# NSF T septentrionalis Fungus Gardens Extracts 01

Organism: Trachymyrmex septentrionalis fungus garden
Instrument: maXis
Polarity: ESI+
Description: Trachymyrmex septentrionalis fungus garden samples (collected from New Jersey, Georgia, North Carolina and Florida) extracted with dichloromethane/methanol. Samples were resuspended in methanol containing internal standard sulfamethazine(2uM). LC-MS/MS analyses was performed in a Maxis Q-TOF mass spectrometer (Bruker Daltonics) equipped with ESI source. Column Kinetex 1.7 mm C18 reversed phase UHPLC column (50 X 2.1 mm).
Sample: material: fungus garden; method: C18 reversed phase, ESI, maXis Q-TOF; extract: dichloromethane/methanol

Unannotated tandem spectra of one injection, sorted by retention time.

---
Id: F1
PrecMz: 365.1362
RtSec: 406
peakList:
  204.127: 13
  234.044: 11
  240.110: 9
  243.100: 12
  284.290: 12
  285.297: 11
  310.141: 14
  326.015: 10
  337.145: 10
  365.135: 100

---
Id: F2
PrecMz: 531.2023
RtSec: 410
peakList:
  285.103: 14
  286.100: 6
  303.109: 7
  413.148: 29
  414.150: 6
  451.325: 6
  452.335: 5
  495.225: 100
  496.227: 21
  531.204: 89

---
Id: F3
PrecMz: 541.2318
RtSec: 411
peakList:
  228.203: 19
  267.082: 16
  365.123: 16
  453.959: 16
  479.262: 100
  480.269: 38
  481.265: 28
  495.228: 42
  496.231: 22
  541.230: 68

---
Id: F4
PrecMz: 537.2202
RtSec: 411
peakList:
  352.240: 7
  364.156: 6
  372.826: 5
  417.206: 7
  452.230: 6
  452.324: 7
  478.320: 6
  479.264: 100
  480.266: 29
  481.272: 8

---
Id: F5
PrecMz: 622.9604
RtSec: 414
peakList:
  194.099: 6
  322.068: 5
  322.972: 100
  323.973: 9
  324.968: 12
  384.974: 6
  453.015: 7
  540.005: 9
  566.266: 5
  595.042: 5

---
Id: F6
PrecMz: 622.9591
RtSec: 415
peakList:
  178.890: 8
  234.939: 8
  302.004: 8
  322.182: 15
  322.974: 100
  323.973: 9
  324.967: 23
  347.044: 9
  373.204: 8
  540.010: 7

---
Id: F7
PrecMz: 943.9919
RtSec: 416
peakList:
  283.044: 15
  358.949: 19
  369.988: 16
  472.837: 15
  518.150: 15
  590.921: 14
  606.569: 15
  821.889: 14
  881.387: 15
  943.984: 100

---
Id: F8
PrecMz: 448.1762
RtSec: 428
peakList:
  180.076: 8
  205.129: 8
  212.062: 6
  232.041: 14
  235.062: 6
  359.138: 7
  404.182: 100
  405.186: 27
  406.183: 9
  448.175: 40

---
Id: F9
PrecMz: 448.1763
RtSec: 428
peakList:
  232.043: 14
  310.042: 6
  333.131: 8
  339.231: 7
  358.967: 6
  404.188: 100
  405.191: 26
  406.199: 9
  445.266: 8
  448.176: 44

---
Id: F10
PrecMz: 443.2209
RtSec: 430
peakList:
  211.054: 11
  228.070: 11
  229.180: 11
  272.061: 100
  287.207: 10
  298.003: 9
  337.196: 10
  352.882: 10
  376.191: 9
  382.207: 24

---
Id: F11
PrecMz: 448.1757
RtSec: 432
peakList:
  185.131: 2
  218.126: 3
  232.038: 7
  327.236: 2
  384.104: 2
  404.188: 74
  405.189: 14
  406.186: 6
  407.201: 2
  448.175: 100

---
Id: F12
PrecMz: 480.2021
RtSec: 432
peakList:
  184.043: 10
  210.057: 9
  211.063: 8
  228.066: 8
  313.182: 13
  375.181: 11
  382.209: 21
  404.187: 100
  405.189: 27
  480.206: 20

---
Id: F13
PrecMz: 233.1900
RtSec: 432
peakList:
  173.147: 11
  175.104: 7
  186.134: 9
  189.124: 18
  201.125: 19
  217.158: 100
  218.164: 60
  219.167: 13
  233.194: 89

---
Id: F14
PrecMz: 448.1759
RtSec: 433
peakList:
  173.133: 4
  185.134: 4
  191.136: 2
  232.038: 2
  248.164: 2
  255.216: 2
  404.186: 81
  405.188: 10
  406.186: 6
  448.176: 100

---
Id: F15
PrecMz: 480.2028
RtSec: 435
peakList:
  184.046: 16
  210.060: 8
  228.071: 8
  232.038: 14
  339.166: 8
  357.174: 10
  382.196: 7
  404.188: 100
  405.199: 16
  480.197: 28

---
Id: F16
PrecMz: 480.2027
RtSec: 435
peakList:
  210.062: 23
  228.074: 25
  232.036: 14
  268.889: 9
  308.057: 12
  323.965: 13
  382.204: 36
  404.183: 100
  405.193: 22
  480.201: 34

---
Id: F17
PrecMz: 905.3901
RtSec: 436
peakList:
  304.097: 7
  382.198: 12
  404.189: 70
  405.190: 6
  406.185: 6
  448.177: 30
  450.169: 6
  480.205: 100
  481.207: 33
  482.203: 8

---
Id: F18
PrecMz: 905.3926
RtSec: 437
peakList:
  308.067: 8
  365.210: 9
  382.208: 25
  404.186: 70
  405.188: 17
  448.176: 54
  480.206: 100
  481.208: 37
  482.209: 12
  600.330: 9

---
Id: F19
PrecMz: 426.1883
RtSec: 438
peakList:
  190.124: 22
  219.004: 28
  234.014: 90
  247.002: 29
  262.012: 61
  263.014: 27
  316.094: 28
  329.079: 38
  330.076: 14
  344.090: 100

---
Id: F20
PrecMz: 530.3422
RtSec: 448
peakList:
  175.119: 23
  190.106: 24
  216.079: 18
  285.165: 17
  289.121: 19
  360.222: 100
  360.721: 45
  361.230: 17
  361.726: 17
  369.228: 24

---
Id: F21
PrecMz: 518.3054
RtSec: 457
peakList:
  171.090: 15
  183.082: 16
  188.140: 46
  228.105: 26
  308.211: 12
  310.175: 46
  359.209: 17
  414.240: 100
  415.245: 26
  442.974: 13

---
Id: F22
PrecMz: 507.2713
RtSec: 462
peakList:
  258.997: 3
  260.006: 3
  315.153: 2
  317.133: 2
  359.183: 4
  359.235: 2
  378.234: 2
  425.981: 11
  427.987: 4
  507.272: 100

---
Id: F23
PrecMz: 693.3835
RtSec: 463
peakList:
  273.165: 6
  297.272: 8
  319.192: 6
  369.203: 6
  370.143: 6
  383.229: 6
  507.277: 7
  508.284: 12
  509.905: 7
  693.384: 100

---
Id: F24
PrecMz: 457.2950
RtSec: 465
peakList:
  223.132: 4
  245.166: 4
  255.079: 3
  293.170: 11
  312.225: 3
  359.191: 4
  378.202: 4
  395.210: 5
  396.984: 3
  457.291: 100

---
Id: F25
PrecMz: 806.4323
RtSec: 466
peakList:
  278.081: 14
  294.190: 26
  373.013: 14
  433.238: 24
  634.291: 13
  745.450: 17
  746.409: 53
  747.388: 22
  770.347: 15
  806.437: 100

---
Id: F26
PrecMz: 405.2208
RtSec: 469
peakList:
  200.202: 7
  204.099: 6
  206.110: 11
  209.090: 6
  221.100: 6
  249.127: 100
  250.132: 25
  275.194: 7
  327.172: 81
  328.176: 24

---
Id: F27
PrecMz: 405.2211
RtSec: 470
peakList:
  223.108: 8
  249.127: 72
  250.131: 22
  265.025: 8
  268.079: 8
  301.077: 9
  327.176: 100
  328.178: 30
  345.250: 10
  403.209: 8

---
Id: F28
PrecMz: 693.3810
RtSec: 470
peakList:
  177.114: 6
  237.108: 7
  309.197: 7
  309.282: 7
  311.294: 60
  312.305: 12
  494.289: 7
  593.301: 7
  630.461: 6
  693.382: 100

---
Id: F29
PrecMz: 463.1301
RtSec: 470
peakList:
  207.030: 16
  223.070: 34
  225.044: 63
  227.024: 16
  281.048: 26
  283.030: 17
  285.009: 41
  299.062: 100
  300.062: 34
  301.055: 15

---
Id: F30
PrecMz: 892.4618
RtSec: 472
peakList:
  283.112: 20
  413.215: 24
  419.673: 23
  599.924: 21
  810.229: 29
  813.240: 21
  832.439: 51
  837.411: 29
  856.461: 23
  892.463: 100

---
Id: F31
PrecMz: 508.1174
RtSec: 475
peakList:
  188.039: 13
  231.056: 100
  232.059: 20
  259.054: 24
  260.057: 14
  261.060: 17
  274.066: 13
  342.144: 14
  357.177: 14
  434.225: 13

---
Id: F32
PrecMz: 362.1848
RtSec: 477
peakList:
  248.120: 26
  257.113: 25
  267.090: 27
  285.106: 100
  291.131: 27
  298.163: 42
  303.109: 60
  305.119: 25
  312.140: 39
  360.361: 70

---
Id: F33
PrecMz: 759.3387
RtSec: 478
peakList:
  184.070: 17
  440.896: 15
  616.539: 13
  617.549: 28
  683.305: 15
  693.363: 12
  723.358: 30
  756.453: 16
  757.397: 13
  759.336: 100

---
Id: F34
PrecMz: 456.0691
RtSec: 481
peakList:
  179.994: 25
  191.993: 17
  207.004: 89
  208.008: 13
  209.002: 9
  255.095: 36
  272.056: 40
  289.083: 100
  290.086: 25
  291.082: 8

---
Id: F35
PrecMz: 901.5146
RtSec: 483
peakList:
  211.134: 95
  229.144: 62
  255.161: 71
  401.221: 100
  445.244: 33
  629.351: 36
  673.384: 42
  847.428: 99
  848.445: 32
  901.522: 52

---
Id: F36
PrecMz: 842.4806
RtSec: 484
peakList:
  211.133: 78
  229.142: 99
  270.106: 27
  311.221: 22
  357.182: 31
  361.123: 35
  401.836: 23
  457.287: 26
  479.222: 100
  800.711: 26

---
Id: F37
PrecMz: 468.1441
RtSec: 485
peakList:
  286.031: 8
  287.143: 9
  311.294: 8
  312.048: 8
  364.082: 100
  365.091: 7
  366.087: 8
  368.350: 19
  390.100: 8
  468.143: 64

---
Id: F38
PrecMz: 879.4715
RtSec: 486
peakList:
  239.139: 11
  299.271: 7
  400.147: 8
  451.262: 34
  452.264: 12
  635.365: 6
  644.141: 6
  705.500: 7
  761.007: 6
  879.472: 100

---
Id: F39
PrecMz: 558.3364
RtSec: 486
peakList:
  225.127: 5
  230.044: 4
  239.142: 100
  240.148: 13
  261.125: 4
  265.159: 12
  282.171: 4
  343.204: 37
  344.208: 6
  523.239: 23

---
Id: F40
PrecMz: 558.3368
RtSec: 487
peakList:
  239.144: 100
  240.151: 26
  276.012: 16
  340.317: 25
  343.204: 80
  344.203: 19
  501.271: 22
  511.357: 16
  523.255: 59
  555.304: 16

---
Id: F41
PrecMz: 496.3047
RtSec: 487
peakList:
  173.132: 100
  174.134: 13
  183.063: 13
  185.135: 37
  187.140: 15
  255.218: 19
  259.237: 13
  316.105: 13
  478.107: 13
  478.262: 12

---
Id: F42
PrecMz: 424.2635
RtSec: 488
peakList:
  175.015: 5
  223.112: 13
  224.119: 5
  225.126: 4
  251.144: 100
  252.143: 8
  287.145: 4
  301.160: 22
  329.188: 8
  330.191: 5

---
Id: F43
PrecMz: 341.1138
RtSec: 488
peakList:
  176.136: 3
  226.057: 26
  228.048: 3
  259.035: 100
  260.039: 17
  261.033: 7
  261.066: 2
  317.206: 2
  341.114: 4

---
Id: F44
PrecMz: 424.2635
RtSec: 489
peakList:
  184.071: 3
  223.113: 19
  225.127: 10
  232.102: 4
  251.144: 100
  252.148: 14
  301.163: 17
  302.162: 4
  329.190: 19
  391.204: 3

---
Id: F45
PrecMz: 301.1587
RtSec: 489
peakList:
  177.070: 3
  180.092: 4
  181.063: 8
  194.072: 4
  195.081: 13
  205.097: 4
  208.089: 9
  223.111: 100
  224.115: 19
  301.156: 21

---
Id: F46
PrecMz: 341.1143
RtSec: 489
peakList:
  175.134: 3
  206.104: 3
  226.057: 21
  227.058: 4
  239.062: 3
  259.036: 100
  260.035: 23
  261.027: 6
  265.082: 3
  341.110: 4

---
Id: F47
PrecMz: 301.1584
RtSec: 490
peakList:
  180.093: 4
  181.065: 4
  189.071: 3
  194.071: 8
  195.078: 12
  205.102: 5
  208.090: 13
  223.112: 100
  224.115: 20
  301.159: 18

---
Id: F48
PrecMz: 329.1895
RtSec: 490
peakList:
  173.084: 15
  189.165: 11
  191.178: 10
  203.952: 13
  207.047: 9
  219.118: 14
  225.037: 12
  251.141: 100
  252.147: 20
  253.162: 14

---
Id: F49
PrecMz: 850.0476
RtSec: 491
peakList:
  251.118: 6
  257.143: 8
  319.155: 7
  403.765: 6
  460.305: 10
  548.802: 7
  688.673: 6
  694.001: 8
  808.000: 100
  809.003: 25

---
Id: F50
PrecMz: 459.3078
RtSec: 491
peakList:
  191.138: 9
  201.029: 2
  275.160: 2
  295.210: 11
  317.214: 2
  362.805: 2
  374.214: 2
  398.154: 2
  457.343: 4
  459.307: 100

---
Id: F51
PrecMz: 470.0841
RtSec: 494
peakList:
  188.038: 11
  206.008: 19
  221.021: 51
  222.021: 9
  228.083: 12
  286.069: 14
  303.098: 100
  304.102: 15
  305.093: 7
  368.354: 7

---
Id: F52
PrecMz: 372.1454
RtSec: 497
peakList:
  191.150: 4
  206.123: 4
  211.147: 3
  215.173: 3
  260.019: 53
  261.026: 5
  316.084: 100
  317.085: 10
  318.082: 5
  372.145: 36

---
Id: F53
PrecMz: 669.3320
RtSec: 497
peakList:
  181.028: 26
  283.108: 28
  313.119: 26
  314.123: 26
  369.185: 81
  557.207: 96
  558.208: 39
  613.273: 100
  614.270: 56
  669.325: 77

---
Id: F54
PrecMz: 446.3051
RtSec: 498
peakList:
  187.112: 8
  191.146: 12
  241.124: 6
  245.179: 8
  277.181: 6
  281.157: 6
  329.169: 6
  353.247: 100
  354.251: 13
  407.323: 7

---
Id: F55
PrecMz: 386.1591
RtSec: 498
peakList:
  227.057: 10
  260.018: 100
  260.161: 13
  261.022: 10
  262.014: 10
  262.082: 9
  262.214: 8
  303.066: 8
  325.217: 9
  386.157: 83

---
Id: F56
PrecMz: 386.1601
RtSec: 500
peakList:
  167.994: 13
  168.014: 9
  169.988: 7
  187.136: 8
  232.025: 8
  260.021: 92
  286.105: 7
  301.232: 8
  383.137: 7
  386.161: 100

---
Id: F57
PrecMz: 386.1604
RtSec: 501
peakList:
  166.978: 11
  167.992: 22
  191.149: 11
  257.055: 8
  260.017: 100
  261.017: 12
  261.048: 8
  262.036: 11
  384.325: 11
  386.159: 87

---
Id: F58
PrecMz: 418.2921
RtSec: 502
peakList:
  197.099: 27
  208.014: 7
  218.115: 7
  260.019: 14
  261.021: 13
  306.169: 30
  308.183: 8
  345.198: 8
  364.079: 48
  418.290: 100

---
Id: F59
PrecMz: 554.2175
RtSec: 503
peakList:
  191.143: 100
  192.146: 26
  258.159: 9
  364.083: 42
  365.087: 16
  366.091: 11
  387.233: 29
  388.233: 17
  450.157: 10
  554.220: 43

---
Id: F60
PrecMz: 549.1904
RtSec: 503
peakList:
  184.038: 29
  221.069: 15
  224.020: 24
  228.074: 33
  265.131: 19
  377.040: 41
  378.054: 30
  382.207: 16
  395.051: 100
  396.051: 41

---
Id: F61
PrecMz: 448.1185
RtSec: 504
peakList:
  166.985: 4
  199.967: 25
  201.960: 9
  261.924: 2
  279.932: 100
  280.933: 14
  281.929: 11

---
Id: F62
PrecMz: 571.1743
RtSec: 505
peakList:
  174.082: 12
  195.064: 12
  235.138: 13
  301.924: 11
  374.316: 14
  377.050: 11
  399.034: 57
  404.190: 29
  568.375: 15
  571.171: 100

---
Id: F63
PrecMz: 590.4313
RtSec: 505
peakList:
  262.147: 9
  336.215: 11
  404.176: 8
  474.278: 9
  530.345: 32
  531.334: 10
  551.034: 8
  570.552: 8
  587.415: 100
  588.415: 87

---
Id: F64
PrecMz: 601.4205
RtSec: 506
peakList:
  233.173: 72
  331.207: 52
  389.247: 100
  409.277: 66
  491.271: 44
  505.332: 86
  525.294: 48
  543.376: 71
  563.371: 46
  598.392: 50

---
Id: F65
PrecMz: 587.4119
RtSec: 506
peakList:
  262.146: 5
  280.150: 11
  281.154: 6
  358.200: 6
  418.209: 4
  421.253: 14
  422.263: 5
  530.337: 4
  569.526: 5
  587.412: 100

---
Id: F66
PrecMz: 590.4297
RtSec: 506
peakList:
  234.150: 15
  280.158: 24
  528.339: 22
  530.337: 19
  531.346: 20
  569.534: 56
  570.542: 42
  587.411: 93
  588.348: 23
  588.417: 100

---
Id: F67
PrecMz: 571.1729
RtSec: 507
peakList:
  281.137: 9
  331.211: 12
  377.040: 11
  399.029: 42
  400.029: 14
  401.038: 8
  404.186: 70
  405.189: 15
  569.532: 64
  571.173: 100

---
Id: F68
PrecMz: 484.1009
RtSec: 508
peakList:
  186.036: 11
  187.044: 17
  202.056: 27
  208.025: 20
  220.026: 18
  235.034: 27
  283.122: 13
  284.135: 16
  317.114: 100
  318.114: 25

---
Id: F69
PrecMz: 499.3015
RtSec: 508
peakList:
  173.134: 2
  189.085: 2
  252.098: 2
  329.204: 2
  330.209: 2
  335.220: 10
  336.226: 4
  336.332: 2
  409.214: 2
  499.304: 100

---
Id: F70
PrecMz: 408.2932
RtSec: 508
peakList:
  189.071: 8
  225.220: 7
  245.226: 11
  250.176: 13
  263.152: 7
  266.181: 8
  315.172: 6
  391.208: 8
  406.303: 8
  408.293: 100

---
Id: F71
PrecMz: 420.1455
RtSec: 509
peakList:
  167.994: 16
  239.144: 29
  245.150: 15
  253.156: 77
  254.158: 21
  260.018: 59
  316.080: 54
  364.083: 100
  365.082: 22
  420.146: 37

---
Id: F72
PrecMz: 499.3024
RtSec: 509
peakList:
  200.981: 2
  223.091: 3
  228.094: 2
  295.230: 2
  335.220: 18
  336.218: 2
  387.230: 2
  390.183: 2
  442.303: 2
  499.303: 100

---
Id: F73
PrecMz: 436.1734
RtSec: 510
peakList:
  254.061: 13
  255.064: 9
  283.265: 10
  301.160: 13
  332.109: 54
  333.110: 26
  358.126: 58
  359.130: 19
  360.129: 16
  436.169: 100

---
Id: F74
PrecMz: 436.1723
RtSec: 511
peakList:
  161.105: 7
  223.111: 17
  254.066: 21
  301.163: 17
  332.108: 67
  333.117: 13
  358.124: 100
  359.127: 15
  360.129: 13
  436.172: 62

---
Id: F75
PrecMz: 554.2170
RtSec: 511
peakList:
  223.063: 11
  225.043: 11
  239.143: 100
  240.146: 18
  285.012: 9
  299.064: 10
  355.070: 12
  356.077: 7
  498.152: 9
  554.216: 11

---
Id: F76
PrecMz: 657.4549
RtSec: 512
peakList:
  299.252: 2
  309.280: 6
  311.281: 3
  341.217: 3
  371.302: 2
  423.066: 2
  436.265: 2
  603.412: 2
  637.293: 2
  657.452: 100

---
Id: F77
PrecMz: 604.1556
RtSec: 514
peakList:
  256.166: 25
  299.031: 59
  300.034: 23
  302.156: 15
  309.275: 22
  339.220: 60
  357.233: 30
  437.170: 100
  438.167: 42
  439.167: 16

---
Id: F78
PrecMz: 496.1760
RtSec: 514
peakList:
  187.148: 24
  207.115: 21
  237.104: 24
  247.031: 23
  267.009: 27
  270.041: 23
  273.198: 23
  284.060: 49
  330.946: 100
  331.956: 67

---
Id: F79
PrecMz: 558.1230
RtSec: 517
peakList:
  182.013: 16
  183.072: 14
  221.098: 13
  227.055: 23
  227.093: 18
  237.077: 17
  255.083: 33
  313.086: 21
  454.060: 60
  558.125: 100

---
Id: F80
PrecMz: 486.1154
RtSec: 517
peakList:
  181.001: 17
  204.083: 12
  228.165: 12
  246.044: 26
  257.110: 16
  277.081: 15
  287.155: 51
  288.154: 19
  314.991: 13
  319.131: 100

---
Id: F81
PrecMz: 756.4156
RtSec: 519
peakList:
  225.104: 48
  268.108: 72
  329.200: 38
  350.187: 50
  449.186: 49
  466.208: 70
  467.215: 35
  548.287: 79
  652.352: 100
  653.361: 52

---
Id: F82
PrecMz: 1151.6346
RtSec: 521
peakList:
  212.143: 2
  393.288: 2
  445.250: 2
  767.555: 2
  900.096: 2
  935.526: 3
  1129.675: 3
  1131.640: 2
  1148.621: 2
  1151.633: 100

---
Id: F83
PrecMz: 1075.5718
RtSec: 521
peakList:
  299.257: 1
  357.210: 1
  382.194: 1
  399.166: 1
  457.277: 2
  479.207: 2
  687.426: 2
  707.375: 1
  935.567: 1
  1075.574: 100

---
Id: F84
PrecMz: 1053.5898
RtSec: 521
peakList:
  211.132: 52
  339.187: 35
  361.113: 36
  439.271: 42
  457.276: 78
  479.217: 63
  708.351: 63
  935.531: 100
  936.518: 50
  937.524: 41

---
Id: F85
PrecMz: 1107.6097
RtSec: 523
peakList:
  189.982: 10
  447.256: 10
  628.240: 12
  682.634: 10
  760.467: 11
  935.520: 11
  997.953: 11
  1104.663: 15
  1105.670: 14
  1107.607: 100

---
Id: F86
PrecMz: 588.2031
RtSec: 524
peakList:
  167.994: 20
  195.107: 25
  206.138: 16
  299.141: 32
  403.207: 100
  404.216: 24
  466.129: 27
  467.130: 28
  570.199: 54
  571.196: 22

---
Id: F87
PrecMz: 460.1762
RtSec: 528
peakList:
  209.134: 22
  215.140: 7
  222.103: 11
  237.126: 100
  238.131: 25
  239.129: 6
  293.192: 29
  294.190: 12
  356.110: 32
  404.113: 10

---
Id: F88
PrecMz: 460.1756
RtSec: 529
peakList:
  195.082: 10
  209.129: 19
  215.141: 9
  237.128: 100
  238.129: 14
  239.141: 9
  293.191: 15
  356.118: 25
  360.324: 9
  405.111: 10

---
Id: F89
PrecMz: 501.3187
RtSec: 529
peakList:
  219.083: 14
  226.002: 5
  229.156: 6
  247.080: 16
  275.144: 9
  279.106: 17
  289.175: 5
  303.143: 10
  446.092: 13
  501.315: 100

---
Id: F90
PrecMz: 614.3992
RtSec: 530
peakList:
  191.141: 21
  239.143: 100
  240.147: 15
  295.203: 40
  296.206: 7
  343.205: 29
  344.218: 6
  399.268: 29
  400.273: 20
  447.265: 17

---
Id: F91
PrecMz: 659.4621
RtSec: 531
peakList:
  239.145: 100
  389.247: 19
  427.302: 19
  447.293: 49
  505.338: 31
  563.375: 32
  564.375: 27
  603.401: 19
  621.427: 20
  657.468: 23

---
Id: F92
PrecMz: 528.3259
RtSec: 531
peakList:
  193.045: 12
  209.131: 100
  210.134: 15
  251.144: 13
  329.189: 14
  355.204: 11
  362.068: 81
  363.077: 25
  434.260: 10
  446.207: 15

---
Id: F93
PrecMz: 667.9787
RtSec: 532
peakList:
  233.181: 32
  351.303: 70
  352.308: 42
  369.310: 100
  389.251: 59
  447.294: 59
  505.336: 44
  563.378: 36
  587.300: 36
  665.489: 32

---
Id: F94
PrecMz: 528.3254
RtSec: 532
peakList:
  185.081: 16
  194.113: 9
  209.133: 100
  210.140: 9
  251.145: 23
  252.141: 10
  355.197: 16
  362.066: 43
  363.074: 9
  405.225: 12

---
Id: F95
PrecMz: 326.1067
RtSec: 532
peakList:
  165.988: 3
  166.990: 9
  167.972: 3
  199.966: 100
  200.967: 14
  201.961: 12
  242.249: 4
  256.263: 4
  257.273: 5
  324.331: 2

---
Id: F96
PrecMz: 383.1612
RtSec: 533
peakList:
  167.999: 8
  173.116: 5
  177.054: 6
  216.169: 10
  217.179: 7
  246.131: 100
  257.227: 10
  316.935: 9
  319.152: 5
  349.147: 6

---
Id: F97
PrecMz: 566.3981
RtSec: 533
peakList:
  191.142: 100
  239.144: 95
  265.164: 17
  338.221: 12
  351.271: 16
  352.272: 10
  399.266: 55
  400.263: 30
  429.270: 9
  563.363: 9

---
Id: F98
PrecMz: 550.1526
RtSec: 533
peakList:
  185.079: 100
  186.088: 28
  267.086: 41
  307.147: 26
  321.192: 31
  323.145: 39
  439.239: 60
  491.335: 29
  533.342: 62
  550.154: 49

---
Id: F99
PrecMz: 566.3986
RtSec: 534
peakList:
  191.143: 100
  192.147: 20
  213.128: 10
  239.145: 29
  295.205: 16
  351.269: 20
  399.266: 40
  400.268: 19
  401.288: 14
  415.264: 13

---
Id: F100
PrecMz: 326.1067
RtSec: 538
peakList:
  166.995: 11
  174.097: 7
  199.965: 100
  200.201: 8
  242.250: 13
  269.265: 4
  281.220: 8
  307.299: 7

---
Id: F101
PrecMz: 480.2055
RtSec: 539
peakList:
  207.124: 8
  225.131: 14
  257.156: 5
  261.225: 5
  295.210: 100
  296.213: 20
  297.207: 5
  313.220: 26
  314.222: 7
  398.214: 9

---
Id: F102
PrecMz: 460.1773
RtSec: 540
peakList:
  189.125: 14
  190.133: 7
  197.100: 7
  237.127: 100
  238.133: 7
  291.216: 5
  404.114: 40
  405.121: 19
  406.107: 6
  460.172: 16

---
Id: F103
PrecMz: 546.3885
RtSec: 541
peakList:
  185.082: 60
  191.139: 41
  227.088: 41
  432.235: 57
  483.388: 48
  489.319: 44
  490.323: 41
  533.342: 45
  543.426: 44
  544.368: 100

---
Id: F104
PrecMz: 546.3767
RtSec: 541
peakList:
  183.068: 8
  185.080: 6
  223.096: 7
  432.242: 18
  433.230: 12
  434.249: 34
  489.321: 8
  544.369: 8
  544.410: 5
  546.378: 100

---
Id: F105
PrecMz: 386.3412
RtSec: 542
peakList:
  257.222: 2
  259.240: 3
  299.147: 2
  304.265: 35
  305.263: 7
  306.261: 2
  310.309: 2
  351.412: 2
  384.322: 4
  386.344: 100

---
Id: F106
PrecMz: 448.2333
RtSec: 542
peakList:
  167.994: 100
  168.994: 10
  169.987: 12
  175.152: 8
  178.999: 4
  179.148: 4
  220.123: 5
  226.042: 5
  245.227: 15
  445.294: 10

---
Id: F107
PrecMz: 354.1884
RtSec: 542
peakList:
  199.045: 4
  228.049: 33
  229.049: 6
  230.045: 3
  237.116: 3
  268.080: 16
  269.088: 4
  283.106: 3
  284.100: 2
  354.187: 100

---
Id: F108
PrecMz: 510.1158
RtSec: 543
peakList:
  167.993: 13
  176.145: 32
  177.147: 13
  227.066: 12
  228.070: 8
  261.058: 23
  310.149: 23
  343.130: 100
  344.133: 21
  345.128: 12

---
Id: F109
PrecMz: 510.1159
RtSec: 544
peakList:
  176.141: 46
  199.068: 8
  219.012: 10
  227.064: 15
  228.075: 12
  257.253: 13
  261.049: 25
  310.153: 21
  343.130: 100
  344.133: 11

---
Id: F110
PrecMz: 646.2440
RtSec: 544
peakList:
  195.099: 5
  213.117: 6
  241.108: 6
  355.196: 5
  361.972: 13
  438.173: 100
  439.175: 25
  440.169: 6
  482.328: 5
  646.241: 22

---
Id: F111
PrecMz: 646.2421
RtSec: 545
peakList:
  177.083: 14
  224.126: 14
  225.112: 13
  341.241: 17
  438.172: 100
  439.173: 74
  440.169: 19
  568.422: 15
  590.403: 17
  646.242: 27

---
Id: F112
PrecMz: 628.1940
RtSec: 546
peakList:
  223.066: 28
  266.141: 18
  266.996: 17
  281.049: 17
  285.010: 43
  299.060: 43
  355.069: 100
  356.068: 33
  357.066: 17
  359.029: 39

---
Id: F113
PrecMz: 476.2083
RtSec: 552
peakList:
  195.119: 29
  239.151: 39
  239.208: 19
  316.079: 22
  364.079: 46
  364.353: 18
  365.197: 31
  420.147: 100
  421.145: 29
  476.205: 98

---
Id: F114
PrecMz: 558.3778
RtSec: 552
peakList:
  197.079: 28
  236.133: 21
  254.138: 22
  334.127: 32
  388.250: 25
  446.247: 72
  447.258: 21
  448.267: 33
  500.369: 26
  558.374: 100

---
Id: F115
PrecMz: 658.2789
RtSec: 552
peakList:
  237.133: 27
  295.203: 95
  296.210: 71
  404.111: 54
  491.292: 45
  577.461: 50
  598.398: 28
  599.436: 96
  600.437: 32
  658.277: 100

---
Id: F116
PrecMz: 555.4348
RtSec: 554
peakList:
  190.120: 37
  208.133: 43
  218.119: 22
  234.113: 20
  236.128: 52
  252.124: 26
  254.140: 100
  255.142: 27
  446.249: 13
  498.350: 15

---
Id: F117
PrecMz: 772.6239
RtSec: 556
peakList:
  173.134: 100
  173.172: 25
  255.211: 78
  256.213: 29
  321.313: 61
  337.271: 28
  338.339: 61
  413.259: 27
  474.356: 40
  713.509: 31

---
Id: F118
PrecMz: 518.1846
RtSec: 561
peakList:
  179.051: 13
  207.050: 12
  249.094: 16
  249.149: 12
  251.046: 26
  281.123: 29
  349.986: 12
  377.185: 11
  462.120: 17
  518.183: 100
